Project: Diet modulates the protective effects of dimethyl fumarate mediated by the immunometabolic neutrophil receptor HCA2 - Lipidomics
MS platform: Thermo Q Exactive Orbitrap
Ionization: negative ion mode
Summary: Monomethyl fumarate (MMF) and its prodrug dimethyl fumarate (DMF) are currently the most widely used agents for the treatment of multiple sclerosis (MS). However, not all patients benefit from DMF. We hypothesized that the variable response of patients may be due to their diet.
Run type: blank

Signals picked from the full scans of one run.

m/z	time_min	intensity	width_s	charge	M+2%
924.788	26.33	2.0e4	18	-	-
634.117	26.33	2.0e4	17	-	-
774.370	26.33	2.0e4	15	-	-
729.477	26.33	1.9e4	12	-	-
672.907	26.33	1.9e4	11	-	-
537.769	26.33	1.9e4	8	-	-
604.919	26.35	2.5e4	116	-	-
595.859	26.35	2.1e4	16	-	-
855.617	26.35	1.9e4	19	-	-
783.836	26.37	2.5e4	27	-	-
1114.736	26.37	2.0e4	11	-	-
1108.894	26.39	4.3e4	60	1	-
1267.052	26.39	3.4e4	117	1	-
1408.736	26.39	3.1e4	144	-	-
502.846	26.39	2.8e4	37	-	-
1540.722	26.39	2.5e4	34	-	-
1218.784	26.39	2.3e4	12	-	-
784.537	26.39	2.1e4	15	-	-
702.105	26.39	1.9e4	21	-	-
735.460	26.39	1.9e4	12	-	-
1039.819	26.42	2.9e4	41	-	-
1138.784	26.42	2.8e4	71	-	-
783.105	26.42	2.5e4	55	-	-
647.861	26.42	2.4e4	36	-	-
1098.866	26.42	2.3e4	69	1	-
740.848	26.42	2.2e4	69	-	-
1306.114	26.44	3.6e4	23	-	-
1183.962	26.44	3.6e4	40	-	-
855.835	26.44	3.2e4	66	-	-
1163.805	26.44	3.1e4	118	-	-
790.522	26.44	2.5e4	6	-	-
827.586	26.44	2.5e4	50	-	-
1166.964	26.44	2.2e4	13	-	-
566.130	26.44	1.8e4	15	-	-
1192.988	26.46	6.0e4	18	-	-
1250.051	26.46	4.3e4	61	1	-
1223.025	26.46	2.5e4	20	-	-
1188.803	26.46	2.5e4	15	-	-
976.765	26.46	2.5e4	55	-	-
688.430	26.46	2.2e4	42	-	-
1012.327	26.46	2.0e4	12	-	-
1365.974	26.46	2.0e4	50	-	-
1204.773	26.49	5.3e4	57	-	-
1173.800	26.49	2.7e4	19	-	-
821.841	26.49	2.3e4	19	-	-
1323.116	26.49	2.2e4	22	-	-
1279.086	26.49	2.2e4	38	-	-
1622.723	26.49	2.1e4	10	-	-
496.950	26.49	2.0e4	15	-	-
766.376	26.49	1.9e4	18	-	-
767.363	26.49	1.9e4	13	-	-
1394.721	26.52	3.1e4	42	-	-
1419.248	26.52	2.9e4	19	-	-
1353.751	26.52	2.2e4	23	-	-
624.426	26.52	2.1e4	11	-	-
799.824	26.54	2.5e4	11	-	-
991.810	26.54	2.4e4	68	-	-
568.840	26.54	2.2e4	87	-	-
1100.798	26.54	2.2e4	18	-	-
1072.318	26.54	1.8e4	14	-	-
896.838	26.56	3.3e4	7	-	-
729.512	26.56	2.3e4	24	-	-
919.810	26.56	2.2e4	16	-	-
696.877	26.56	1.8e4	16	-	-
1149.789	26.58	3.7e4	99	-	-
1095.818	26.58	3.6e4	98	-	-
1286.764	26.58	2.7e4	10	-	-
1390.209	26.58	2.0e4	12	-	-
987.797	26.60	2.1e4	20	-	-
595.422	26.60	1.9e4	16	-	-
1544.707	26.63	2.5e4	11	-	-
740.894	26.65	2.3e4	20	-	-
1405.749	26.65	2.1e4	15	-	-
1361.175	26.67	2.7e4	46	1	-
735.460	26.67	2.4e4	8	-	-
1417.238	26.67	2.0e4	26	-	-
855.617	26.67	1.9e4	19	-	-
718.444	26.67	1.9e4	9	-	-
1270.769	26.69	2.6e4	14	-	-
1354.757	26.69	2.3e4	27	-	-
379.156	26.69	2.0e4	10	-	-
900.648	26.69	1.9e4	15	-	-
595.860	26.69	1.9e4	15	-	-
1150.797	26.71	2.9e4	62	-	-
1071.822	26.71	2.7e4	35	-	-
1106.801	26.71	1.9e4	6	-	-
704.897	26.73	2.1e4	23	-	-
937.837	26.73	2.0e4	19	-	-
1340.748	26.76	3.6e4	62	-	-
1202.783	26.76	2.6e4	17	-	-
957.865	26.76	2.6e4	11	-	-
869.849	26.76	2.3e4	17	-	-
1099.869	26.76	2.2e4	11	-	-
687.760	26.76	1.8e4	32	-	-
828.850	26.78	2.8e4	114	-	-
715.848	26.78	2.5e4	17	-	-
1166.960	26.78	2.4e4	16	-	-
1274.759	26.78	2.4e4	11	-	-
1052.830	26.78	2.3e4	19	-	-
672.907	26.78	2.2e4	27	-	-
662.381	26.78	2.0e4	12	-	-
864.919	26.78	1.9e4	6	-	-
1182.720	26.78	1.9e4	19	-	-
834.363	26.78	1.9e4	20	-	-
910.677	26.81	2.5e4	56	-	-
1223.024	26.81	2.3e4	16	-	-
1296.086	26.81	2.2e4	15	-	-
688.429	26.81	2.2e4	21	-	-
1051.778	26.81	1.9e4	15	-	-
924.787	26.81	1.9e4	12	-	-
867.857	26.83	4.2e4	31	-	-
1128.898	26.83	3.1e4	36	-	-
1100.799	26.83	2.4e4	24	-	-
987.068	26.83	2.3e4	27	-	-
1241.023	26.83	2.2e4	38	-	-
970.339	26.83	2.2e4	12	-	-
821.841	26.83	2.0e4	13	-	-
1265.982	26.83	1.9e4	15	-	-
869.086	26.83	1.8e4	12	-	-
964.824	26.85	2.8e4	8	-	-
567.856	26.85	2.3e4	56	-	-
902.897	26.85	1.8e4	22	-	-
639.858	26.85	1.8e4	15	-	-
770.093	26.85	1.8e4	12	-	-
1042.807	26.87	1.9e4	14	-	-
1283.787	26.90	2.5e4	81	-	-
1004.332	26.90	2.4e4	35	-	-
1608.704	26.90	2.4e4	8	-	-
1138.930	26.90	2.2e4	45	-	-
1094.807	26.90	2.2e4	8	-	-
1268.055	26.90	2.1e4	7	-	-
906.068	26.90	1.8e4	19	-	-
838.080	26.92	1.8e4	15	-	-
691.452	26.92	1.8e4	12	-	-
719.860	26.94	2.5e4	49	-	-
889.601	26.94	2.3e4	50	-	-
808.881	26.94	2.1e4	32	-	-
1206.773	26.96	2.3e4	9	-	-
1166.792	26.96	1.8e4	13	-	-
1022.798	26.98	3.0e4	98	-	-
840.791	27.05	3.2e4	70	-	-
1059.798	27.05	2.4e4	12	-	-
740.849	27.05	2.2e4	24	-	-
595.860	27.05	2.0e4	26	-	-
579.873	27.07	2.2e4	71	-	-
702.876	27.09	3.5e4	15	-	-
799.823	27.09	1.9e4	19	-	-
1112.821	27.09	1.9e4	19	-	-
1419.248	27.09	1.7e4	13	-	-
1554.736	27.12	3.1e4	41	-	-
1175.789	27.12	2.9e4	19	-	-
1173.798	27.12	2.4e4	20	-	-
452.151	27.12	2.1e4	19	-	-
1032.812	27.14	3.2e4	81	-	-
1106.801	27.14	2.5e4	24	-	-
1540.720	27.14	1.9e4	11	-	-
1164.957	27.17	5.5e4	239	1	-
1218.785	27.17	3.0e4	43	-	-
1223.024	27.17	2.8e4	119	-	-
835.856	27.17	2.7e4	31	-	-
1364.790	27.17	2.7e4	53	-	-
1267.053	27.17	2.3e4	30	-	-
812.603	27.17	2.0e4	68	-	-
483.797	27.17	1.8e4	19	-	-
668.365	27.19	5.5e4	10	-	-
1154.928	27.19	4.3e4	47	-	-
746.512	27.19	3.2e4	77	-	-
900.648	27.19	2.8e4	22	-	-
983.788	27.19	2.8e4	32	-	-
790.521	27.19	2.8e4	88	-	-
855.617	27.19	2.5e4	16	-	-
690.413	27.19	2.4e4	112	-	-
651.366	27.19	2.4e4	32	-	-
845.588	27.19	2.3e4	22	-	-
986.879	27.19	2.3e4	94	-	-
716.462	27.19	2.2e4	12	-	-
682.857	27.19	2.2e4	6	-	-
434.893	27.19	2.2e4	49	-	-
784.536	27.19	2.2e4	30	-	-
695.402	27.19	2.0e4	96	-	-
519.149	27.19	1.8e4	31	-	-
778.493	27.19	1.8e4	12	-	-
906.067	27.19	1.8e4	8	-	-
704.897	27.21	2.2e4	11	-	-
919.812	27.21	2.0e4	18	-	-
729.477	27.21	2.0e4	23	-	-
1105.813	27.26	3.4e4	58	-	-
1217.776	27.26	3.2e4	9	-	-
1241.024	27.26	3.0e4	19	-	-
1138.928	27.26	3.0e4	15	-	-
750.845	27.26	2.7e4	23	-	-
551.785	27.26	2.6e4	91	-	-
1039.819	27.26	2.4e4	9	-	-
1251.053	27.26	2.1e4	16	-	-
938.708	27.26	2.0e4	43	-	-
1216.798	27.26	2.0e4	12	-	-
553.840	27.26	1.9e4	16	-	-
752.459	27.26	1.9e4	11	-	-
340.203	27.26	1.8e4	13	-	-
1334.147	27.28	2.7e4	54	-	-
